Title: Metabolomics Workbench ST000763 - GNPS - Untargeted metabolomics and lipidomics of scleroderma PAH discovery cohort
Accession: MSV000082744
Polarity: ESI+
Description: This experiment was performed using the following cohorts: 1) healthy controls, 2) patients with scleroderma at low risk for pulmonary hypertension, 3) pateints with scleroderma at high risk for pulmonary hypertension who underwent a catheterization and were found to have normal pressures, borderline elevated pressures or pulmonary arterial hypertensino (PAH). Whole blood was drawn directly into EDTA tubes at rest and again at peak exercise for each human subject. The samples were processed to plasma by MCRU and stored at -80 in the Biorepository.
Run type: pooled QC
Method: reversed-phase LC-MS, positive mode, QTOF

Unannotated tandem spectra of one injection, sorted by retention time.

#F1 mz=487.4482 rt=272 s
| m/z | rel. int. |
|---|---|
| 487.4467 | 100 |
| 469.3531 | 55 |
| 59.0633 | 38 |
| 88.1148 | 8 |
| 431.1277 | 7 |
| 97.0774 | 6 |
| 427.2549 | 5 |
| 427.3366 | 5 |
| 212.1475 | 4 |
| 445.3628 | 3 |
| 105.0706 | 3 |
| 143.0936 | 3 |
| 133.0977 | 3 |
| 209.1272 | 2 |
| 99.0498 | 2 |
| 349.2616 | 2 |
| 223.1491 | 1 |
| 121.0984 | 1 |

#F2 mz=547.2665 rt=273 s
| m/z | rel. int. |
|---|---|
| 547.2647 | 100 |
| 59.0640 | 11 |
| 74.0989 | 5 |
| 488.2820 | 3 |
| 442.9252 | 3 |
| 100.1158 | 2 |
| 529.4404 | 1 |
| 448.2597 | 1 |
| 489.2446 | 1 |
| 487.2166 | 1 |
| 88.1154 | 1 |
| 197.0849 | 1 |
| 157.1401 | 1 |
| 75.0976 | 1 |

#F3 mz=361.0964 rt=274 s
| m/z | rel. int. |
|---|---|
| 361.0965 | 100 |
| 240.9891 | 24 |
| 305.0354 | 21 |
| 240.9777 | 17 |
| 344.1581 | 15 |
| 223.0501 | 13 |
| 229.0039 | 12 |
| 164.0796 | 12 |
| 279.1160 | 11 |
| 105.0268 | 9 |
| 215.1423 | 8 |
| 163.0728 | 7 |
| 249.0679 | 6 |
| 297.1326 | 6 |
| 256.9349 | 5 |
| 305.1284 | 5 |
| 205.0459 | 4 |
| 91.0512 | 4 |

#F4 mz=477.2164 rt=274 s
| m/z | rel. int. |
|---|---|
| 417.1594 | 100 |
| 335.1776 | 52 |
| 361.0957 | 35 |
| 279.1149 | 26 |
| 271.2054 | 18 |
| 223.0514 | 15 |
| 305.0346 | 13 |
| 215.1427 | 10 |
| 477.2177 | 7 |
| 243.1741 | 4 |
| 213.1638 | 3 |
| 193.0421 | 2 |
| 159.0804 | 2 |
| 147.1163 | 2 |
| 297.1230 | 2 |
| 205.0403 | 1 |
| 57.0727 | 1 |
| 241.0661 | 1 |

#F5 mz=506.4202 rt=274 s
| m/z | rel. int. |
|---|---|
| 88.1134 | 100 |
| 88.0770 | 50 |
| 433.1483 | 37 |
| 377.0983 | 29 |
| 489.2112 | 25 |
| 321.0240 | 22 |
| 407.3504 | 18 |
| 241.0633 | 15 |
| 100.1118 | 11 |
| 446.3751 | 5 |
| 471.2217 | 4 |
| 407.3413 | 3 |
| 489.3170 | 2 |
| 407.2573 | 2 |
| 377.0657 | 2 |
| 348.2579 | 2 |
| 263.1670 | 1 |
| 227.2011 | 1 |

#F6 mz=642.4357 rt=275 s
| m/z | rel. int. |
|---|---|
| 625.3203 | 100 |
| 625.4076 | 12 |
| 513.1960 | 11 |
| 642.4312 | 10 |
| 569.2579 | 10 |
| 512.1913 | 9 |
| 568.2544 | 5 |
| 624.3182 | 5 |
| 505.3509 | 5 |
| 456.1343 | 4 |
| 621.3067 | 4 |
| 385.2938 | 3 |
| 509.1785 | 2 |
| 119.0867 | 2 |
| 511.1953 | 2 |
| 487.3423 | 2 |
| 565.2512 | 2 |
| 337.1807 | 2 |

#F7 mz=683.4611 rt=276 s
| m/z | rel. int. |
|---|---|
| 623.3160 | 100 |
| 622.3113 | 18 |
| 567.2499 | 16 |
| 511.1908 | 14 |
| 510.1876 | 9 |
| 566.2495 | 6 |
| 621.3115 | 4 |
| 509.1859 | 3 |
| 454.1226 | 2 |
| 455.1244 | 2 |
| 336.1801 | 2 |
| 335.1762 | 1 |
| 337.1824 | 1 |
| 565.2514 | 1 |
| 280.1169 | 1 |
| 223.0524 | 1 |
| 224.0544 | 1 |
| 271.2056 | 1 |

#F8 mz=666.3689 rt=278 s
| m/z | rel. int. |
|---|---|
| 621.3089 | 100 |
| 666.3662 | 73 |
| 509.1843 | 13 |
| 565.2471 | 10 |
| 453.1223 | 4 |
| 433.1538 | 3 |
| 335.1763 | 3 |
| 279.1145 | 2 |
| 223.0513 | 2 |
| 271.2047 | 2 |

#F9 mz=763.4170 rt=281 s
| m/z | rel. int. |
|---|---|
| 143.1542 | 100 |
| 703.3042 | 43 |
| 143.1179 | 37 |
| 722.2540 | 7 |
| 621.2983 | 5 |
| 184.0718 | 4 |
| 621.3173 | 3 |
| 721.2985 | 3 |
| 643.2865 | 3 |
| 622.3141 | 2 |
| 643.3061 | 2 |
| 719.2951 | 1 |
| 565.2502 | 1 |
| 141.1375 | 1 |
| 101.1072 | 1 |
| 703.4677 | 1 |
| 760.9891 | 1 |
| 661.2917 | 1 |

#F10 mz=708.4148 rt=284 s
| m/z | rel. int. |
|---|---|
| 88.1132 | 100 |
| 621.3095 | 52 |
| 88.0763 | 20 |
| 706.1440 | 8 |
| 509.1847 | 6 |
| 565.2473 | 5 |

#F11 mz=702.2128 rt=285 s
| m/z | rel. int. |
|---|---|
| 702.2120 | 100 |
| 355.0704 | 50 |
| 371.1008 | 49 |
| 429.0893 | 39 |
| 445.1209 | 34 |
| 341.0157 | 21 |
| 281.0504 | 16 |
| 223.0633 | 11 |
| 667.1783 | 11 |
| 297.0828 | 9 |
| 266.9982 | 8 |
| 644.3008 | 7 |
| 685.1888 | 3 |
| 184.0741 | 3 |
| 315.0908 | 3 |
| 207.0323 | 2 |
| 519.1490 | 2 |
| 643.2797 | 2 |

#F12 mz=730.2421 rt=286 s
| m/z | rel. int. |
|---|---|
| 730.2455 | 100 |
| 184.0762 | 6 |
| 619.2996 | 4 |
| 565.2973 | 1 |
| 104.1092 | 1 |
| 312.3255 | 1 |
| 699.3180 | 1 |
| 644.2770 | 1 |

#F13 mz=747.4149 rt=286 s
| m/z | rel. int. |
|---|---|
| 184.0712 | 100 |
| 627.3173 | 49 |
| 687.4198 | 42 |
| 127.1262 | 38 |
| 687.2015 | 20 |
| 687.3643 | 20 |
| 685.2604 | 20 |
| 185.0737 | 20 |
| 355.0825 | 18 |
| 126.0933 | 15 |
| 371.1024 | 15 |
| 643.2815 | 15 |
| 184.0880 | 14 |
| 738.3303 | 11 |
| 100.1117 | 10 |
| 127.0848 | 9 |
| 383.2560 | 8 |
| 126.1147 | 7 |

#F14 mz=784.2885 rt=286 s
| m/z | rel. int. |
|---|---|
| 784.2920 | 100 |
| 184.0726 | 25 |
| 611.0375 | 16 |
| 100.1123 | 10 |
| 460.9541 | 8 |
| 522.9571 | 7 |
| 599.0328 | 5 |
| 766.5345 | 5 |
| 677.0809 | 4 |
| 611.0604 | 3 |
| 766.5710 | 3 |
| 661.0573 | 2 |
| 767.1234 | 2 |
| 722.2576 | 2 |
| 689.0860 | 2 |
| 601.5316 | 2 |
| 135.0615 | 2 |
| 186.0758 | 2 |

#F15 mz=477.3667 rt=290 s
| m/z | rel. int. |
|---|---|
| 477.3688 | 100 |
| 59.0632 | 34 |
| 417.1600 | 27 |
| 335.1776 | 9 |
| 279.1131 | 5 |
| 460.2890 | 5 |
| 223.0528 | 4 |
| 445.3779 | 4 |
| 394.2292 | 4 |
| 215.1461 | 4 |
| 305.0432 | 3 |
| 361.0977 | 3 |
| 459.3747 | 2 |
| 271.2110 | 2 |
| 149.0372 | 2 |
| 239.1338 | 2 |
| 378.1995 | 1 |
| 305.0330 | 1 |

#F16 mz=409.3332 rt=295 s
| m/z | rel. int. |
|---|---|
| 149.0220 | 100 |
| 409.3282 | 92 |
| 392.2863 | 89 |
| 150.0250 | 46 |
| 391.3515 | 21 |
| 335.2626 | 17 |
| 165.0912 | 16 |
| 279.1852 | 16 |
| 177.0895 | 15 |
| 191.1045 | 14 |
| 168.0356 | 13 |
| 151.0752 | 12 |
| 355.3031 | 11 |
| 71.0902 | 11 |
| 167.0344 | 10 |
| 229.1564 | 10 |
| 179.1040 | 10 |
| 261.1428 | 9 |

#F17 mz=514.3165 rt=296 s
| m/z | rel. int. |
|---|---|
| 514.3161 | 100 |
| 100.1141 | 19 |
| 415.2154 | 9 |
| 423.3762 | 7 |
| 119.0810 | 5 |
| 497.3636 | 5 |
| 437.3518 | 4 |
| 393.3603 | 4 |
| 409.3627 | 4 |
| 413.2728 | 3 |
| 380.3541 | 3 |
| 437.3229 | 2 |
| 335.3312 | 2 |
| 140.0782 | 2 |
| 135.0821 | 2 |
| 512.7019 | 1 |
| 479.3580 | 1 |
| 437.3607 | 1 |

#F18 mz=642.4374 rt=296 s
| m/z | rel. int. |
|---|---|
| 625.4103 | 100 |
| 642.4357 | 71 |
| 625.3220 | 23 |
| 105.0682 | 11 |
| 601.4438 | 8 |
| 129.0471 | 6 |
| 491.3023 | 4 |
| 606.4481 | 3 |
| 505.3470 | 3 |
| 385.3041 | 2 |
| 215.1046 | 2 |
| 103.0563 | 2 |
| 119.0938 | 1 |
| 582.2691 | 1 |

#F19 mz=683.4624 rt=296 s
| m/z | rel. int. |
|---|---|
| 683.4647 | 100 |
| 623.3060 | 42 |
| 623.4377 | 12 |
| 666.3616 | 9 |
| 567.2521 | 7 |
| 610.2747 | 5 |
| 59.0620 | 5 |
| 545.2874 | 4 |
| 511.1866 | 4 |
| 410.2542 | 4 |
| 623.4639 | 3 |
| 510.1699 | 3 |
| 622.3218 | 3 |
| 638.3264 | 2 |
| 624.4351 | 2 |
| 336.1833 | 2 |
| 500.4561 | 1 |

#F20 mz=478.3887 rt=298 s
| m/z | rel. int. |
|---|---|
| 478.3839 | 100 |
| 88.1133 | 76 |
| 88.0768 | 19 |
| 433.3302 | 6 |
| 418.1664 | 3 |
| 433.3482 | 2 |
| 336.1759 | 1 |
| 293.1702 | 1 |
| 391.2890 | 1 |
| 461.2834 | 1 |
| 149.0208 | 1 |
| 275.1641 | 1 |
| 371.0940 | 1 |

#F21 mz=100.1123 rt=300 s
| m/z | rel. int. |
|---|---|
| 55.0579 | 100 |
| 83.0880 | 71 |
| 100.1145 | 54 |
| 53.0416 | 4 |

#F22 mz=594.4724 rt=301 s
| m/z | rel. int. |
|---|---|
| 594.4734 | 100 |
| 100.1136 | 19 |
| 379.3488 | 5 |
| 445.3783 | 5 |
| 443.3174 | 4 |
| 477.3907 | 4 |
| 531.4852 | 3 |
| 524.1311 | 3 |
| 457.0007 | 3 |
| 433.3696 | 2 |
| 397.3803 | 2 |
| 315.3123 | 2 |
| 457.0233 | 2 |
| 374.3404 | 1 |
| 487.0424 | 1 |
| 83.0881 | 1 |
| 499.0979 | 1 |
| 419.3348 | 1 |

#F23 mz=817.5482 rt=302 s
| m/z | rel. int. |
|---|---|
| 817.5476 | 100 |
| 688.3937 | 58 |
| 632.3302 | 27 |
| 744.4579 | 17 |
| 576.2703 | 16 |
| 219.1739 | 10 |
| 800.5203 | 7 |
| 163.1117 | 5 |
| 759.5750 | 5 |
| 713.4965 | 4 |
| 470.2257 | 4 |
| 526.2883 | 3 |
| 757.5365 | 2 |
| 503.2950 | 2 |
| 697.5201 | 2 |
| 184.0708 | 2 |
| 475.2665 | 1 |
| 614.3251 | 1 |

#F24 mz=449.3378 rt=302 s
| m/z | rel. int. |
|---|---|
| 449.3359 | 100 |
| 59.0636 | 50 |
| 350.3416 | 16 |
| 350.1763 | 5 |
| 366.1795 | 4 |
| 192.1204 | 3 |
| 389.3390 | 2 |
| 298.2759 | 2 |
| 350.2106 | 2 |
| 431.3961 | 2 |
| 100.1105 | 1 |
| 414.2780 | 1 |
| 166.0891 | 1 |

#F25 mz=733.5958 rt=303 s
| m/z | rel. int. |
|---|---|
| 675.5420 | 100 |
| 184.0726 | 29 |
| 733.5958 | 17 |
| 657.5311 | 1 |

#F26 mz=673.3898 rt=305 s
| m/z | rel. int. |
|---|---|
| 184.0725 | 100 |
| 574.4053 | 46 |
| 655.5027 | 10 |
| 59.0681 | 8 |
| 520.0104 | 6 |
| 638.1012 | 3 |

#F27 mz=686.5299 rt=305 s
| m/z | rel. int. |
|---|---|
| 675.5400 | 100 |
| 638.4493 | 39 |
| 686.5283 | 39 |
| 184.0721 | 38 |
| 514.4592 | 20 |
| 492.4771 | 3 |
| 474.4683 | 3 |
| 656.9865 | 2 |
| 676.5620 | 2 |
| 535.3561 | 1 |

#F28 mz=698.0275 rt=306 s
| m/z | rel. int. |
|---|---|
| 638.4523 | 100 |
| 514.4594 | 67 |
| 639.4520 | 46 |
| 515.4614 | 22 |
| 698.0255 | 21 |
| 146.9809 | 3 |
| 474.4613 | 2 |
| 638.1638 | 1 |
| 667.9094 | 1 |

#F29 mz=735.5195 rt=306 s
| m/z | rel. int. |
|---|---|
| 677.5493 | 100 |
| 735.5221 | 29 |
| 184.0730 | 22 |
| 676.5480 | 14 |
| 697.5254 | 11 |
| 705.5044 | 7 |
| 185.0747 | 7 |
| 638.4555 | 6 |
| 514.4584 | 3 |
| 186.0767 | 3 |
| 675.9707 | 2 |
| 676.4656 | 2 |
| 617.1689 | 2 |
| 654.4131 | 1 |
| 444.2176 | 1 |

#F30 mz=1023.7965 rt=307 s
| m/z | rel. int. |
|---|---|
| 1023.7985 | 100 |
| 675.5406 | 89 |
| 697.5248 | 83 |
| 184.0735 | 15 |
| 638.4514 | 13 |
| 1005.6715 | 6 |
| 698.5269 | 4 |
| 514.4581 | 4 |
| 519.4883 | 3 |
| 1005.6454 | 3 |
| 778.0446 | 2 |
| 519.5109 | 2 |
| 821.5148 | 2 |
| 686.5383 | 2 |
| 1005.6124 | 2 |
| 1020.5497 | 2 |
| 676.5552 | 1 |
| 518.4900 | 1 |
